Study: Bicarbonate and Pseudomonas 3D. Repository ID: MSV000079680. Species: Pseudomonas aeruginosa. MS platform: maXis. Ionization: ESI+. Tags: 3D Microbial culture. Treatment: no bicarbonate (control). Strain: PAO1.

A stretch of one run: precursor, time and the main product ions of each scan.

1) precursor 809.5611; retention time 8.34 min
**over 50%** 184.0750 809.5657
**15 to 50%** 89.0618 133.0882 331.2250 398.2166 438.2295 501.1810 503.3728
**up to 15%** 205.0425 208.0019 256.0810 307.2074 310.9080 330.3176 347.8415 351.2419 365.2634 378.2631 395.2076 435.3069 455.0744 457.0653 468.5511 480.4059 528.2684 542.7067 753.4456

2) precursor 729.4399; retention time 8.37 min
**over 50%** 729.4393
**15 to 50%** 315.1053 377.2642 437.3243 633.4577
**up to 15%** 184.0763 185.0773 199.1631 243.8504 263.2363 307.2246 315.1632 331.2158 343.2190 345.1698 348.2529 364.2533 365.2337 403.2878 405.2922 438.3201 446.7170 449.2624 459.3031 531.2757 531.3381 634.4521 669.5444

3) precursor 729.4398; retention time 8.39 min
**over 50%** 729.4399
**15 to 50%** 437.3232
**up to 15%** 129.0572 142.9428 147.0749 161.1331 184.0722 199.1724 227.2045 228.2172 239.0111 239.1607 240.0971 315.1039 381.3548 395.2786 437.3841 438.3296 438.3672 439.2291 441.3647 531.2785 532.2867 553.5924 583.3767 584.3846 585.3909 634.4561

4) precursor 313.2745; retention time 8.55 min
**over 50%** 146.0590 175.0635 186.0550 188.0714
**15 to 50%** 147.0712 159.0697 174.0542 176.0735 184.0736 187.0573 189.0774 216.0992
**up to 15%** 91.9914 109.0993 137.1380 143.0805 148.0827 149.0452 183.0627 188.9180 189.1203 193.0053 213.1193 214.0774 221.1853 227.1402 237.1247 249.0399

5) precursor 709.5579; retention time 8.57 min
**over 50%** 353.2654 379.2817
**15 to 50%** 184.0740 351.2512 351.3005 354.2661
**up to 15%** 124.0904 148.0882 161.0826 163.1554 182.9713 239.0908 301.1373 326.9593 344.3065 359.1916 362.3176 377.1042 377.2665 381.1745 381.2546 381.2892 382.2478 383.2516 390.3072 424.8102 495.2270 631.4800

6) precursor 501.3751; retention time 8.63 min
**over 50%** 501.3752
**up to 15%** 94.9080 101.0701 119.0496 120.0537 146.9821 175.0961 184.0750 219.9479 223.0512 223.1284 233.1739 261.1086 270.2318 270.3168 273.1346 276.1554 283.1558 289.2119 316.2896 335.2595 338.9528 363.2710 424.8463 456.3254 457.3238 458.2893 499.3662

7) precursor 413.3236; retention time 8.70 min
**over 50%** 413.3232
**15 to 50%** 137.1286
**up to 15%** 79.0518 95.0863 113.0712 118.0627 121.1036 122.0966 133.0618 135.1127 142.0810 146.0174 164.1112 173.0924 173.1133 177.0056 179.1436 184.0724 199.8524 207.0023 247.2047 254.1471 262.8266 306.0201 337.2059 362.1317 362.3057 411.4859

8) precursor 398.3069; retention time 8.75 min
**over 50%** 398.3036
**15 to 50%** 159.0675
**up to 15%** 49.0573 107.0905 123.1225 133.0850 135.0875 144.0451 144.0857 146.0561 158.0594 160.0714 163.0640 172.0787 173.0880 174.0669 175.0636 214.1177 217.0922 228.1329 279.2531 296.2991 296.3446 322.2856 327.0635 337.3050 355.2768 381.2148

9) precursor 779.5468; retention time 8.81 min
**over 50%** 779.5488
**15 to 50%** 575.5092 599.5030
**up to 15%** 95.0824 138.0513 285.8078 287.1536 292.0652 295.2262 300.2923 307.2244 349.2734 350.2288 356.0785 393.2554 395.2570 401.3120 428.2784 444.1743 446.3386 455.3706 466.5217 508.2493 597.4786 600.4948 617.2739 697.2596 699.4238

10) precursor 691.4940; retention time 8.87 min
**over 50%** 691.4962
**up to 15%** 89.0560 116.0539 121.0685 172.1260 195.1092 219.1761 242.8453 254.1184 267.0129 295.1508 329.1293 335.2883 343.2883 345.2467 346.2705 357.2644 361.2807 374.2446 377.2693 377.3143 391.2766 392.3076 405.3275 410.4822 415.1913 423.2987 497.3335

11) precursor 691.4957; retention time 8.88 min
**over 50%** 691.4951
**up to 15%** 116.0561 127.1535 133.0664 184.0792 223.1522 252.0789 284.8811 286.1440 291.1962 306.2496 333.0648 336.2357 336.2648 340.2350 349.3143 359.2211 361.2724 362.2830 375.2954 383.2816 384.2110 394.3185 427.2096 607.3923 633.4186 688.6626 689.3096

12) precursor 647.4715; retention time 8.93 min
**over 50%** 647.4703
**15 to 50%** 264.2662 302.1591 333.2299
**up to 15%** 146.9101 177.1593 192.1832 237.1430 240.1061 252.2655 256.2369 256.2592 271.2658 280.0874 282.2921 303.9724 321.2230 327.2253 359.9981 363.2551 373.2869 377.2393 379.3231 402.3206 435.2801 456.2838 460.0108 488.2801

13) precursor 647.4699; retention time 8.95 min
**over 50%** 647.4706
**up to 15%** 145.1061 164.9322 241.0956 242.7341 250.2487 252.2874 259.1563 262.9589 285.2906 287.1638 303.2724 319.2272 320.2864 333.2626 335.2559 339.2861 345.1105 360.9979 361.2330 361.2632 363.2547 375.2931 377.2978 386.1708 417.2073 602.6158 614.6251

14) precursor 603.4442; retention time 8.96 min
**over 50%** 603.4423
**15 to 50%** 233.1619 309.2136 319.2627 332.2637 343.2225 385.1285 455.3454
**up to 15%** 101.0342 124.0880 177.1300 196.1382 209.1902 237.2315 251.1268 263.1136 277.2070 286.3122 291.2303 302.1657 306.2462 308.2183 317.1388 318.0066 325.2718 344.2285 430.8947 563.3101

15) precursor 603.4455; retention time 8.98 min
**over 50%** 603.4453
**15 to 50%** 319.2543
**up to 15%** 125.0556 133.0874 151.0834 165.1649 207.1257 227.0745 261.1028 266.7150 284.2681 297.1324 305.2055 313.1731 314.2011 323.2465 331.2470 334.2893 335.2640 368.8473 378.3059 389.2989 393.2662 407.2057 423.1979 466.2953 513.3720 576.3453

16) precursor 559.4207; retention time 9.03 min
**over 50%** 559.4160
**15 to 50%** 199.1734 557.4029
**up to 15%** 115.0733 123.1156 135.1151 139.1115 147.1197 155.0276 162.1058 181.1581 191.1786 205.9371 227.1970 247.1299 249.1926 277.1675 291.3051 343.2669 345.2216 347.2690 360.0395 383.1886 388.2833 415.2124 511.4545 513.3218 557.5507

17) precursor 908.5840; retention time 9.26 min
**over 50%** 575.5008
**15 to 50%** 162.0770 576.5036
**up to 15%** 155.1117 170.1966 197.1109 247.1172 258.0566 295.1443 302.3039 305.9829 307.1931 334.0890 339.2879 379.2994 405.2959 444.2582 447.3429 462.1144 466.5304 491.1430 553.2779 573.4417 577.5226 737.4835 835.6351 904.5328 906.7581

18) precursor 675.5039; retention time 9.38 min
**over 50%** 675.5033
**15 to 50%** 308.1949 348.2902 365.1503 375.2507
**up to 15%** 95.0867 170.0364 213.1192 265.1854 265.2566 280.1579 291.2245 292.2057 293.2089 301.1586 319.2234 320.2626 332.2649 373.1436 373.3048 376.2910 378.2756 389.2093 391.3154 405.3294 457.3002 473.3533 621.4515

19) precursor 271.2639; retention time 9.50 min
**over 50%** 146.0603 147.0679 159.0696 175.0643 186.0550 188.0714 202.0847
**15 to 50%** 100.0756 119.0629 121.0776 122.0573 127.0418 130.0640 131.0793 147.1054 148.0901 149.0696 152.0648 160.0726 169.8082 171.1240 173.0833 184.0770 185.0894 190.1030 230.1417 232.1285 258.2009

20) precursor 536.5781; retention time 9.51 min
**over 50%** 536.5750
**15 to 50%** 264.2668 489.3102 503.4802
**up to 15%** 114.0925 143.9808 153.1280 164.0836 184.0728 185.9844 203.1797 218.1686 220.0959 231.1181 265.2699 282.3144 285.2946 303.0930 309.1898 322.2608 347.2970 373.0662 380.4353 383.3642 448.0336 492.5503 505.7932 534.3683

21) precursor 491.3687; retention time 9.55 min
**over 50%** 211.1283 321.2478 445.3251 445.3568 491.3709
**15 to 50%** 106.0685 107.0617 109.0992 124.0859 134.0681 147.1124 149.1373 173.0978 193.0079 212.0983 233.1620 270.2027 280.1904 281.8198 345.2769 347.2595 358.2915 362.8586 395.2588 418.6664 457.2903 489.3421 489.4279

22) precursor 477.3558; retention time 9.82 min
**over 50%** 475.3446 477.3535
**15 to 50%** 59.8873 116.0512 121.0172 127.0641 149.0234 175.0438 177.0958 178.1317 192.9417 206.1255 221.1143 221.2236 229.1247 256.2680 265.1103 273.1089 307.1865 314.2924 319.1281 323.2319 367.1425 388.2460 430.3631 431.3684 434.3433 475.0966

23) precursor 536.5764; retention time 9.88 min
**over 50%** 536.5768
**15 to 50%** 284.2953
**up to 15%** 97.0659 108.0945 109.8854 127.0819 128.0832 140.0813 149.1348 155.0325 165.0905 168.9464 195.1456 202.1126 213.0952 238.1110 264.2696 363.7905 377.1694 399.3276 400.3173 401.2245 402.4199 405.2200 405.9606 408.7890 459.3839 533.3828

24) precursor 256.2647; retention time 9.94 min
**over 50%** 175.0630 186.0560
**15 to 50%** 146.0591 147.0679 187.0594 188.0691 200.0664
**up to 15%** 88.9550 95.0845 105.0434 117.0499 118.0676 119.0666 128.0522 130.0639 141.0714 146.0945 150.0662 160.0768 162.0654 170.0594 176.0698 181.0940 189.0782 190.0837 225.0987 242.1990 243.1310

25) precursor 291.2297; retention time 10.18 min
**over 50%** 175.0637 176.0668 289.1997
**15 to 50%** 119.0758 124.0838 130.0663 146.0602 147.0686 177.0695 188.0704 189.0737
**up to 15%** 77.0413 118.0672 120.0474 132.0666 134.1098 136.0851 148.0843 160.0726 161.0499 163.0558 175.1202 178.0731 203.0928 233.0409 233.2018 288.1967 288.2500

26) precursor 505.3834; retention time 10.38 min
**over 50%** 503.4030
**15 to 50%** 85.0302 95.0883 101.0722 107.0884 111.0889 118.0714 125.0754 140.1519 161.1329 193.0990 221.1850 226.0927 242.2544 277.2170 280.1936 280.2169 285.2974 293.1297 299.3356 401.3481 418.0361 444.3380 457.3950 459.3933 503.3587 503.4850 505.3811

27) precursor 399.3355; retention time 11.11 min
**over 50%** 399.3365
**15 to 50%** 127.0795 158.0849
**up to 15%** 95.0882 101.0727 105.0717 109.1011 116.0507 116.0732 117.0668 124.0835 145.0724 147.0833 150.0930 159.0945 160.0721 161.0688 161.1024 171.0966 172.1078 197.1526 199.0943 264.1396 278.2502 302.1135 337.2896 356.0970 397.3463

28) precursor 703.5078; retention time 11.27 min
**over 50%** 703.5106
**15 to 50%** 164.9962 165.0907 184.0737 212.0897 225.2209 228.2409 279.1433 411.2325 445.4140 564.5050 591.3787 617.5046 643.5521
**up to 15%** 163.0792 173.0638 295.1036 311.1674 333.2394 345.8239 373.2291 429.3327 479.2562 569.3216 612.4985 644.5211 646.4679 701.6102

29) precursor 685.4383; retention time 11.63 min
**over 50%** 685.4349
**15 to 50%** 617.5145
**up to 15%** 124.0878 165.1680 193.1275 231.1973 246.1227 247.0903 260.1729 263.0472 279.0083 282.1856 286.1769 297.1298 305.1738 345.2119 349.2493 354.2148 355.0608 388.2574 405.3300 497.2612 509.4536 618.5153 620.8678 647.5272 651.4989 682.6234

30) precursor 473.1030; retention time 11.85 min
**over 50%** 172.1174 473.1025
**15 to 50%** 116.0550 124.0848 130.9471 173.1199 178.1659 197.0188 209.1614 259.0891 273.0395 286.0410 288.0301 303.1201 339.2129 377.3276 429.3670 434.8110 470.4048 471.1068 471.3318 471.3665 471.4171
**up to 15%** 97.0992 184.9770 305.2487 361.0809 372.3631
